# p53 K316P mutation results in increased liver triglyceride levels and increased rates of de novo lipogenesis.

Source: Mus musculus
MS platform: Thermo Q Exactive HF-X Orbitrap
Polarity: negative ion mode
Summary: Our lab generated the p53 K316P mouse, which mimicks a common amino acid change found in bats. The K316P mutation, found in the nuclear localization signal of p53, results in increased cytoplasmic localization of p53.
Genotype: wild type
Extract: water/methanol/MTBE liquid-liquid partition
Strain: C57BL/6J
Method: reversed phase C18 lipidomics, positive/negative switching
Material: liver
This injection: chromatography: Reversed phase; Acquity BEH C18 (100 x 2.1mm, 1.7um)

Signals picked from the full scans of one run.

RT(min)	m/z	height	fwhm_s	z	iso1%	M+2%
5.04	630.344	1.8e5	11	-	-	-
5.04	380.997	1.2e5	31	-	-	-
5.04	379.001	1.1e5	14	-	-	-
5.04	300.991	9.5e4	35	-	-	-
5.04	481.011	9.0e4	39	-	-	-
5.04	372.991	7.3e4	10	-	-	-
5.07	498.043	1.3e5	19	-	-	-
5.07	367.019	9.9e4	12	-	-	-
5.07	411.007	9.1e4	20	-	-	-
5.07	651.498	8.9e4	11	-	-	-
5.07	429.017	8.1e4	18	-	-	-
5.09	322.994	1.4e5	71	-	-	-
5.09	316.984	9.6e4	20	-	-	-
5.09	281.003	8.9e4	16	-	-	-
5.09	232.984	6.5e4	9	-	-	-
5.11	351.007	1.0e5	11	-	-	-
5.11	292.984	9.9e4	15	-	-	-
5.11	392.997	9.8e4	19	-	-	-
5.11	490.995	9.1e4	43	-	-	-
5.13	302.219	1.9e5	9	-	-	-
5.13	307.000	1.1e5	57	-	-	-
5.13	250.995	1.1e5	20	-	-	-
5.13	669.054	1.0e5	14	-	-	-
5.13	497.024	9.2e4	12	-	-	-
5.13	374.989	8.3e4	22	-	-	-
5.15	843.065	1.3e5	55	-	-	-
5.15	218.747	1.3e5	12	-	-	-
5.15	384.992	1.1e5	10	-	-	-
5.15	505.012	1.0e5	20	-	-	-
5.15	340.984	7.6e4	10	-	-	-
5.17	331.022	8.7e4	14	-	-	-
5.17	260.021	8.7e4	11	-	-	-
5.17	360.991	7.9e4	13	-	-	-
5.19	1799.117	1.4e5	45	-	-	-
5.19	469.029	9.6e4	18	-	-	-
5.22	651.496	8.6e4	8	-	-	-
5.22	383.013	7.6e4	14	-	-	-
5.24	296.997	1.1e5	11	-	-	-
5.24	454.037	1.1e5	7	-	-	-
5.24	373.011	9.9e4	39	-	-	-
5.24	515.014	9.4e4	11	-	-	-
5.24	710.427	8.9e4	16	-	-	-
5.24	395.013	7.4e4	25	-	-	-
5.26	497.096	1.1e5	45	-	-	-
5.26	495.008	1.1e5	27	-	-	-
5.26	229.073	6.7e4	27	-	-	-
5.28	218.752	2.6e5	14	-	-	-
5.28	1665.956	1.6e5	49	-	-	-
5.28	394.995	9.4e4	23	-	-	-
5.28	430.995	8.3e4	9	-	-	-
5.30	341.004	1.4e5	33	-	-	-
5.30	423.008	1.2e5	21	-	-	-
5.32	268.985	9.9e4	11	-	-	-
5.32	507.007	9.5e4	12	-	-	-
5.35	554.384	1.3e5	8	-	-	-
5.35	463.002	8.8e4	9	-	-	-
5.35	437.023	8.2e4	12	-	-	-
5.35	353.004	7.3e4	11	-	-	-
5.37	494.362	1.4e5	11	-	-	-
5.37	435.007	1.1e5	21	-	-	-
5.37	354.204	9.7e4	14	-	-	-
5.37	525.018	8.4e4	15	-	-	-
5.37	445.011	8.0e4	14	-	-	-
5.37	443.013	8.0e4	14	-	-	-
5.37	318.982	7.7e4	11	-	-	-
5.37	389.005	6.7e4	13	-	-	-
5.39	305.003	9.4e4	24	-	-	-
5.39	248.996	6.7e4	7	-	-	-
5.41	582.379	5.8e5	13	1	37	-
5.41	522.357	4.3e5	15	1	36	-
5.41	863.609	1.2e5	8	-	-	-
5.41	415.001	1.1e5	13	-	-	-
5.41	1217.833	1.0e5	9	-	-	-
5.41	386.989	9.4e4	11	-	-	-
5.41	232.984	7.4e4	16	-	-	-
5.41	326.989	6.6e4	16	-	-	-
5.44	298.993	1.3e5	13	-	-	-
5.44	302.031	1.2e5	10	-	-	-
5.44	499.364	8.9e4	17	-	-	-
5.44	316.984	8.6e4	22	-	-	-
5.44	467.014	8.2e4	6	-	-	-
5.44	499.020	7.8e4	10	-	-	-
5.46	338.989	8.0e4	8	-	-	-
5.46	418.995	7.3e4	14	-	-	-
5.48	464.315	4.0e5	14	-	-	-
5.48	367.001	8.1e4	8	-	-	-
5.48	372.991	7.7e4	14	-	-	-
5.48	387.026	6.3e4	5	-	-	-
5.50	669.460	1.2e5	18	-	-	-
5.50	360.991	1.1e5	6	-	-	-
5.50	449.004	8.6e4	16	-	-	-
5.50	396.991	7.3e4	10	-	-	-
5.52	863.553	2.6e5	13	1	37	-
5.52	475.001	1.2e5	13	-	-	-
5.52	324.991	1.1e5	33	-	-	-
5.52	403.001	9.1e4	20	-	-	-
5.52	376.986	8.8e4	27	-	-	-
5.52	397.011	7.1e4	19	-	-	-
5.54	477.305	3.0e5	15	1	36	-
5.54	416.999	8.7e4	14	-	-	-
